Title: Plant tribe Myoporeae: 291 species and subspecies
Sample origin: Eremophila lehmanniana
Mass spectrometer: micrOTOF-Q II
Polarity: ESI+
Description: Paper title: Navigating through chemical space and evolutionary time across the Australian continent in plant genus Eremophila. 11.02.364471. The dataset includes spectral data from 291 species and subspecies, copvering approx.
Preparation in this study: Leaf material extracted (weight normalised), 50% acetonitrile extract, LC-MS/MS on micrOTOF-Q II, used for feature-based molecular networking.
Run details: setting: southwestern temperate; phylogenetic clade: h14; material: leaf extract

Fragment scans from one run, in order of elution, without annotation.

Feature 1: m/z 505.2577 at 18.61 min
strong (>30%): 97.064
medium (5-30%): 69.068 98.070 115.073 221.081 257.111 313.179 314.182 331.193 373.199 374.265 427.234
weak (<5%): 245.116 391.208

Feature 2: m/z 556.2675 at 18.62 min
strong (>30%): 131.049
medium (5-30%): 103.052 132.051 221.080 313.179 331.192 461.234 477.228
weak (<5%): 149.063 329.176 373.205 391.204 462.237 521.261

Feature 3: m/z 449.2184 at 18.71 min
strong (>30%): 131.049 301.175
medium (5-30%): 103.055 109.101 132.052 149.058 193.086 217.083 218.089 231.102 283.165 302.189 303.204 319.189

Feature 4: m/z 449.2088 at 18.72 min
strong (>30%): 131.047
medium (5-30%): 109.101 132.052 149.058 193.086 217.083 231.099 283.154 301.182 303.195
weak (<5%): 173.059 232.114 245.122 313.204

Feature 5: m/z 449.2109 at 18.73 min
strong (>30%): 131.049
medium (5-30%): 103.054 109.101 132.050 149.057 193.085 217.087 231.097 301.178 302.184 303.196
weak (<5%): 173.058 218.088 304.190

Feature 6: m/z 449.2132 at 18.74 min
strong (>30%): 131.049
medium (5-30%): 103.054 109.102 132.054 149.060 193.087 217.084 231.100 301.175 302.177 303.192
weak (<5%): 175.073 218.089 283.169

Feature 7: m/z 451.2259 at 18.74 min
strong (>30%): 131.049 303.196
medium (5-30%): 103.052 132.053 149.060 193.085 301.178 304.198
weak (<5%): 109.103 194.088 205.096 217.087 231.098 302.182

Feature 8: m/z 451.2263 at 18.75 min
strong (>30%): 131.049 303.196
medium (5-30%): 103.053 132.053 149.059 193.085 217.086 301.172 304.197
weak (<5%): 109.102 150.063 194.090 231.103 302.185

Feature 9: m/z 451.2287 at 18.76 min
strong (>30%): 131.049 303.194
medium (5-30%): 103.053 132.053 149.060 193.086 301.179 304.194
weak (<5%): 109.103 150.066 194.089 217.084 231.100 302.180

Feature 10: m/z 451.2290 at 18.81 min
strong (>30%): 131.048 303.194
medium (5-30%): 103.054 132.052 149.058 193.085 304.197
weak (<5%): 109.098 194.087 217.086 219.101 231.099 301.177 302.185

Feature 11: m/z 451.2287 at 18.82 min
strong (>30%): 131.049 303.194
medium (5-30%): 103.053 132.051 149.059 193.084 304.200
weak (<5%): 109.101 150.063 194.086 217.084 231.099 285.182 301.185

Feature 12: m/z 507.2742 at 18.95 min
strong (>30%): 99.080 205.084 221.078 297.183 298.187 313.178 315.192 331.190 357.203 373.197 429.262
medium (5-30%): 81.068 314.182 391.203

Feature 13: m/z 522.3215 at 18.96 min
strong (>30%): 205.090 297.181 313.179 315.189 357.204 375.215
medium (5-30%): 221.083 298.186 331.187 358.207 373.200 429.259 464.275 487.299

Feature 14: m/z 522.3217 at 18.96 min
strong (>30%): 205.085 297.183 298.185 315.191 331.185 357.205 373.200 375.211
medium (5-30%): 221.084 358.205 376.215 391.208 429.265 489.280

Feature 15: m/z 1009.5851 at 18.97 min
strong (>30%): 487.303 505.315
medium (5-30%): 375.266 488.302 506.327
weak (<5%): 297.174 357.204 375.216 393.101 489.294 507.318 706.914

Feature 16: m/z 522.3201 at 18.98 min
strong (>30%): 205.084 221.078 297.180 313.180 315.191 331.191 357.206 373.195 375.214
medium (5-30%): 99.079 298.190 391.206 429.260 487.304

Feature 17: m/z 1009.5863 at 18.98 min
strong (>30%): 487.305 505.313
medium (5-30%): 488.311 489.283 489.362 506.313 507.323
weak (<5%): 357.211 375.226

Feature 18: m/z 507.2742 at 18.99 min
strong (>30%): 99.080 221.080 297.187 313.178 331.190 373.197 429.262
medium (5-30%): 81.069 203.068 205.087 257.119 314.181 357.202 391.209

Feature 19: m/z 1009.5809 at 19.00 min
strong (>30%): 487.303 505.314
medium (5-30%): 357.211 488.305 489.318 506.318 507.289 507.394
weak (<5%): 376.232 487.504 518.527

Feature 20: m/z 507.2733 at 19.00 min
strong (>30%): 81.069 99.080 221.080 313.181 331.190 373.199 429.262
medium (5-30%): 203.069 207.063 297.183 314.183 332.192 391.208 430.267

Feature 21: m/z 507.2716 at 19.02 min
strong (>30%): 81.070 99.080 221.081 313.179 331.190 373.201 429.263
medium (5-30%): 203.070 205.086 207.064 297.184 314.182 332.197 391.210

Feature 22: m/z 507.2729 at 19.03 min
strong (>30%): 81.069 99.080 221.080 313.177 331.190 373.197 429.261
medium (5-30%): 203.068 207.065 297.183 314.184 332.193 391.209 430.264

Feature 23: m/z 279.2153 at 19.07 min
strong (>30%): 67.054 81.070 95.086 109.101
medium (5-30%): 79.054 93.070 96.098 107.082 113.075 121.106 123.116 131.094 199.028
weak (<5%): 187.148

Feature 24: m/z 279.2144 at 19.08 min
strong (>30%): 67.054 81.069 95.085 109.100
medium (5-30%): 68.055 69.070 79.052 82.072 83.047 83.083 93.068 96.091 107.086 123.117

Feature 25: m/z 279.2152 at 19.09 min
strong (>30%): 67.053 81.069 95.085 109.099
medium (5-30%): 69.066 79.054 82.073 83.082 93.068 96.091 97.100 107.085 123.116 131.083

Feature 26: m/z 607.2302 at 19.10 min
strong (>30%): 165.140 377.208 547.223 547.312 579.227 579.358

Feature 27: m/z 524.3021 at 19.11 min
strong (>30%): 221.079 313.178 331.189 373.199 391.208 429.264 489.275
medium (5-30%): 99.081 222.086 314.181 329.171 332.191 374.203 430.271

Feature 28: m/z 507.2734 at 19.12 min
strong (>30%): 99.080 221.080 313.178 331.189 373.198 429.262
medium (5-30%): 71.085 203.069 207.064 257.117 314.181 332.194 391.209 430.263

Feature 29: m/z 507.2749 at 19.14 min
strong (>30%): 99.080 221.080 313.178 331.188 373.197 429.261
medium (5-30%): 71.085 203.068 257.118 314.181 332.190 374.201 391.212 430.266

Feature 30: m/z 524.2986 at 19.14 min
strong (>30%): 99.080 221.079 313.182 331.190 373.198 391.209 429.262 489.283
medium (5-30%): 207.064 314.180 332.190 374.202 430.262 447.266

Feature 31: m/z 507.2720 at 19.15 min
strong (>30%): 99.080 221.080 313.179 331.189 373.200 429.261
medium (5-30%): 71.084 203.070 207.066 257.118 314.182 332.195 391.210 430.264

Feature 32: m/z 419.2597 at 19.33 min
strong (>30%): 193.086 303.195
medium (5-30%): 99.080 109.104 117.090 194.090 217.079 217.118 218.091 301.168 301.230 302.219 304.202 417.260

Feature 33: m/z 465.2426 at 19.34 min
strong (>30%): 131.048
medium (5-30%): 103.055 132.052 205.087
weak (<5%): 133.059 191.070 206.088 215.098 219.103 257.191 258.235 299.201

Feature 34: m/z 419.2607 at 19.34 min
strong (>30%): 193.086 303.191
medium (5-30%): 67.051 99.082 109.102 117.090 194.088 217.079 219.085 285.182 301.175 302.181 304.194
weak (<5%): 231.105

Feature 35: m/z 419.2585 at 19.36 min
strong (>30%): 193.086 303.191
medium (5-30%): 71.086 99.082 109.100 117.090 175.079 217.081 218.090 285.192 301.182 302.182 304.197
weak (<5%): 191.069

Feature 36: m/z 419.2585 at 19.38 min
strong (>30%): 193.083 303.192
medium (5-30%): 99.083 109.101 117.090 175.074 177.070 194.088 285.190 304.198
weak (<5%): 71.084 75.043 179.072 302.169

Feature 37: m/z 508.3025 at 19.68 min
strong (>30%): 431.281 432.280
medium (5-30%): 109.101 159.073 170.129 192.188 193.086 201.042 245.117 255.170 301.176 302.183 431.442 433.328

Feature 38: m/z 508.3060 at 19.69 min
strong (>30%): 431.275
medium (5-30%): 109.099 193.090 194.091 301.182 302.169 432.295
weak (<5%): 133.108 215.099 217.087 231.110 319.190 433.249 433.310

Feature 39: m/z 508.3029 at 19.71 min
strong (>30%): 431.276
medium (5-30%): 109.096 191.084 193.085 217.083 301.183 302.178 319.183 432.281 433.280
weak (<5%): 105.071 113.090 147.097 231.102

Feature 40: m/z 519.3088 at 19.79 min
strong (>30%): 205.084 297.182 357.204
medium (5-30%): 127.110 227.143 231.098 241.129 241.158 269.192 298.186 315.198 316.196 358.207 375.222

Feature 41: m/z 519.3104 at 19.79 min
strong (>30%): 205.086 297.185 298.186 315.199 357.208 375.215
medium (5-30%): 95.085 127.110 227.143 241.119 241.151 255.174 358.208 376.213

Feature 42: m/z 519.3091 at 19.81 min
strong (>30%): 205.084 297.184 315.193 357.203 375.217
medium (5-30%): 127.111 227.145 229.122 231.100 241.142 255.173 298.187 316.191 358.206

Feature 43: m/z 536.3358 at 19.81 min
strong (>30%): 205.083 297.182 315.194 357.204 375.212
medium (5-30%): 127.115 131.051 191.069 298.193 313.186 316.196 358.211 376.218 501.322

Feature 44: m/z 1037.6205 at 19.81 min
strong (>30%): 501.323 519.331 520.339
medium (5-30%): 357.195 375.213 502.325 521.352
weak (<5%): 376.222 441.298 503.328 503.390 519.553 628.861 949.426

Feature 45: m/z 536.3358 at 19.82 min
strong (>30%): 297.184 315.197 357.203 375.212
medium (5-30%): 127.111 131.046 203.070 205.089 241.161 298.189 316.196 358.208 376.222 501.310

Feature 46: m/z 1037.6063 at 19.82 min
strong (>30%): 501.320 519.328 520.331
medium (5-30%): 357.202 375.214 502.325
weak (<5%): 297.275 315.195 357.313 358.200 486.397 503.322 520.488 521.337

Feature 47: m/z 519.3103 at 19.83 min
strong (>30%): 205.086 297.183 315.194 357.204 375.214
medium (5-30%): 127.111 191.071 227.143 229.123 241.123 241.159 255.168 298.185 358.206

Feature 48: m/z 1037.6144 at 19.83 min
strong (>30%): 501.319 502.323 519.331
medium (5-30%): 357.208 375.217 503.326 520.330 521.335
weak (<5%): 297.181 297.264 358.213 441.298 519.505 572.292

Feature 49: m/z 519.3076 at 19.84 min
strong (>30%): 205.084 297.183 315.196 357.204 375.216
medium (5-30%): 95.085 127.111 227.147 231.099 241.136 255.171 279.170 298.190 358.206

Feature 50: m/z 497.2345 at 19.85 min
strong (>30%): 479.240
medium (5-30%): 131.056 219.063 329.178 347.171 478.228 479.382 480.247 481.263
weak (<5%): 217.028 237.067 477.218

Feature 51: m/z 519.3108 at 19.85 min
strong (>30%): 205.084 297.184 357.206 375.216
medium (5-30%): 127.113 227.142 229.121 241.124 259.128 269.185 298.189 315.194 358.206 376.218

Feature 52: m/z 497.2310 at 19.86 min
strong (>30%): 479.241 480.246
medium (5-30%): 329.175 481.247
weak (<5%): 105.070 131.048 133.067 159.042 177.054 219.063 303.195 330.170 347.188 477.221

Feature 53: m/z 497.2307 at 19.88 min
strong (>30%): 479.240 480.243
medium (5-30%): 105.068 329.171 481.307
weak (<5%): 133.072 219.066 237.074 303.186 347.179 477.221 478.231 479.397 481.260

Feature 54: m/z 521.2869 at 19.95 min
strong (>30%): 221.079 313.179 331.191 373.199 443.279
medium (5-30%): 85.100 113.097 222.086 257.121 314.184 332.193 374.204 391.206 444.275

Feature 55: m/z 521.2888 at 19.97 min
strong (>30%): 113.096 221.080 313.177 331.189 373.197 443.276
medium (5-30%): 85.100 203.070 222.084 314.183 332.192 374.204 391.214 444.274

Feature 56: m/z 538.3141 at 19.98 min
strong (>30%): 113.096 221.080 313.180 331.192 373.196 374.204 391.215 443.277 503.295
medium (5-30%): 131.049 203.068 314.186 392.213 444.283

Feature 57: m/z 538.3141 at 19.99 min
strong (>30%): 113.095 221.081 313.179 331.192 373.198 391.213 443.276 503.303
medium (5-30%): 222.079 314.178 332.193 374.202 444.282 504.297

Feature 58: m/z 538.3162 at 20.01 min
strong (>30%): 113.095 221.080 313.181 331.190 373.197 391.210 443.279 503.300
medium (5-30%): 131.049 314.183 332.191 374.208 392.208 444.281

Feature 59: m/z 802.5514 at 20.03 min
strong (>30%): 503.297 504.296 521.312
medium (5-30%): 221.081 313.174 331.185 373.196 391.209 443.283 444.286 461.290 522.317 522.402 523.319

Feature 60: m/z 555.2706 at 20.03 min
strong (>30%): 147.080
medium (5-30%): 91.053 119.085 148.082
weak (<5%): 77.036 120.087 149.091 181.080 184.155 313.171

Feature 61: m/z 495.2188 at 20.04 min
strong (>30%): 131.049 477.225 478.225
medium (5-30%): 132.055 149.060 329.175 330.168 347.184 479.231
weak (<5%): 109.116 123.085 219.061 475.205 476.203

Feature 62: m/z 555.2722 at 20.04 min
strong (>30%): 119.086 147.081
medium (5-30%): 91.053 148.084 149.094
weak (<5%): 79.054 105.033 107.051 129.075 145.059 163.043 221.076 313.175 460.285

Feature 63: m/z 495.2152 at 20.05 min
strong (>30%): 131.050 477.225
medium (5-30%): 132.053 329.170 476.198 478.227 479.232
weak (<5%): 103.054 149.062 219.064 303.190 347.184 475.206 478.401

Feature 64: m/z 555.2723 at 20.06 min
strong (>30%): 147.081
medium (5-30%): 91.054 119.085 148.083
weak (<5%): 107.050 120.089 131.045 132.055 149.091 245.083 331.191 373.203 477.264 540.468

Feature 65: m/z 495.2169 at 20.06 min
strong (>30%): 131.049 477.225 478.226
medium (5-30%): 329.171 479.233
weak (<5%): 103.061 132.054 149.058 219.065 303.197 347.190 348.187 475.211 476.224

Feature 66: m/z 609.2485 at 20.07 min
strong (>30%): 150.167 228.140 331.187 498.400 505.258 591.271 594.402

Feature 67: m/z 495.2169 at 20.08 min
strong (>30%): 131.049 477.225 478.228
medium (5-30%): 149.056 329.170
weak (<5%): 103.052 132.055 219.066 237.072 303.192 347.183 475.208 476.221 479.223

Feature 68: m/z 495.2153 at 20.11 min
strong (>30%): 131.048 477.226 478.230
medium (5-30%): 149.059 329.176
weak (<5%): 132.052 219.067 303.195 330.196 347.183 349.107 476.219 477.392 479.238

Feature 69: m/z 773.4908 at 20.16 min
strong (>30%): 611.462 612.468
medium (5-30%): 259.209 333.241 335.258 336.254 593.458 612.624 613.488 701.469 737.522 738.493 755.472 773.497

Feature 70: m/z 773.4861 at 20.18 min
strong (>30%): 335.258 611.462 612.471
medium (5-30%): 161.134 241.191 259.207 259.277 261.219 333.238 336.260 593.453 613.486 755.528 756.501

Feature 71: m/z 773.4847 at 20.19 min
strong (>30%): 335.253 611.464 612.466
medium (5-30%): 95.084 184.073 241.190 259.202 261.226 333.238 334.245 336.257 593.449 613.466 738.468

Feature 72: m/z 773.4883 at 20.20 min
strong (>30%): 335.253 611.466 612.471
medium (5-30%): 121.097 149.138 241.200 259.201 261.222 333.236 336.258 337.270 593.453 613.472 737.445

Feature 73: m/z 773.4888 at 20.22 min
strong (>30%): 335.255 611.468 612.473
medium (5-30%): 184.073 259.201 259.248 333.241 336.261 337.266 367.227 593.458 613.469 773.498
weak (<5%): 594.458

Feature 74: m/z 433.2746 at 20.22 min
strong (>30%): 193.086 303.195
medium (5-30%): 109.101 113.095 131.103 147.077 179.065 194.088 217.102 218.093 301.177 302.179 304.201 431.271

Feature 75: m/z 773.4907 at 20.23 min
strong (>30%): 335.257 611.463 612.466
medium (5-30%): 173.134 259.207 261.237 333.241 336.264 613.462 719.456 755.509
weak (<5%): 93.076 260.200 341.319

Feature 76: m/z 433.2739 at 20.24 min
strong (>30%): 193.085 303.195
medium (5-30%): 67.053 81.067 109.098 113.094 131.107 153.058 194.089 218.086 285.191 301.185 304.197 431.271

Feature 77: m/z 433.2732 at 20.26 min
strong (>30%): 193.087 303.196
medium (5-30%): 67.056 85.100 109.102 113.099 131.107 194.088 217.087 218.091 301.180 302.184 304.200 431.288

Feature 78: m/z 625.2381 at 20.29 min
strong (>30%): 119.075 538.252 538.312 565.248 566.252 568.230 607.220

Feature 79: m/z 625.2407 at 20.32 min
strong (>30%): 335.271 538.231 538.279 565.207 566.249 581.233 608.253

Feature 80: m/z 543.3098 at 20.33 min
strong (>30%): 151.113
medium (5-30%): 69.068 81.033 95.051 109.099 133.101 152.112 191.065 242.123 297.180 357.203
weak (<5%): 83.046 205.087 469.270

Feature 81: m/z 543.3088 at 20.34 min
strong (>30%): 151.111
medium (5-30%): 81.034 81.069 95.049 133.098 152.113 205.087 297.187
weak (<5%): 69.070 241.138 315.194 357.204 375.221 469.326

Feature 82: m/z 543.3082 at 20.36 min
strong (>30%): 151.111
medium (5-30%): 69.070 79.054 81.033 95.050 152.116 205.086 297.185
weak (<5%): 67.053 93.074 133.107 227.143 315.187 358.215

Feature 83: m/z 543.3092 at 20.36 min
strong (>30%): 151.111
medium (5-30%): 81.035 95.048 152.114 297.181
weak (<5%): 69.068 81.068 83.050 123.116 205.089 241.147 315.197 357.205 375.235

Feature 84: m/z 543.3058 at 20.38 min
strong (>30%): 151.111
medium (5-30%): 81.033 95.047 133.101 152.116 205.086 297.183 357.202 375.213
weak (<5%): 67.053 79.052 227.151 229.110 315.187

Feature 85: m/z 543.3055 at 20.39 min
strong (>30%): 151.112
medium (5-30%): 81.033 81.066 83.050 95.049 152.112 205.084 297.185 357.197
weak (<5%): 109.099 133.101 272.206 298.194 469.292

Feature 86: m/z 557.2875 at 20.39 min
strong (>30%): 79.055 93.070 121.101 149.095 221.078
medium (5-30%): 83.050 107.049 107.086 131.087 147.082 150.100 313.179 331.189 479.273

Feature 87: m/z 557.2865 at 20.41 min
strong (>30%): 79.054 93.070 121.101 149.096
medium (5-30%): 69.033 71.049 83.048 107.086 131.086 150.098 221.081 313.179 331.192 373.199

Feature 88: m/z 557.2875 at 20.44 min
strong (>30%): 79.053 93.070 121.102 149.096 313.177
medium (5-30%): 71.048 83.049 107.049 107.085 150.099 221.079 331.190 373.197 479.279

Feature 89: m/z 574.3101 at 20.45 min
strong (>30%): 121.101 149.093
medium (5-30%): 69.035 79.055 83.050 93.069 107.086 150.098 163.039 221.082 313.180 331.198 373.202 479.274

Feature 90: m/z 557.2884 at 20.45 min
strong (>30%): 79.053 93.070 121.101 149.095
medium (5-30%): 71.048 83.049 107.047 107.086 150.099 221.079 313.180 331.187 373.201 479.284

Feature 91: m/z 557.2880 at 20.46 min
strong (>30%): 79.054 93.069 121.101 149.095 221.081 313.178
medium (5-30%): 71.049 83.049 107.049 107.085 147.082 314.182 331.190 373.195
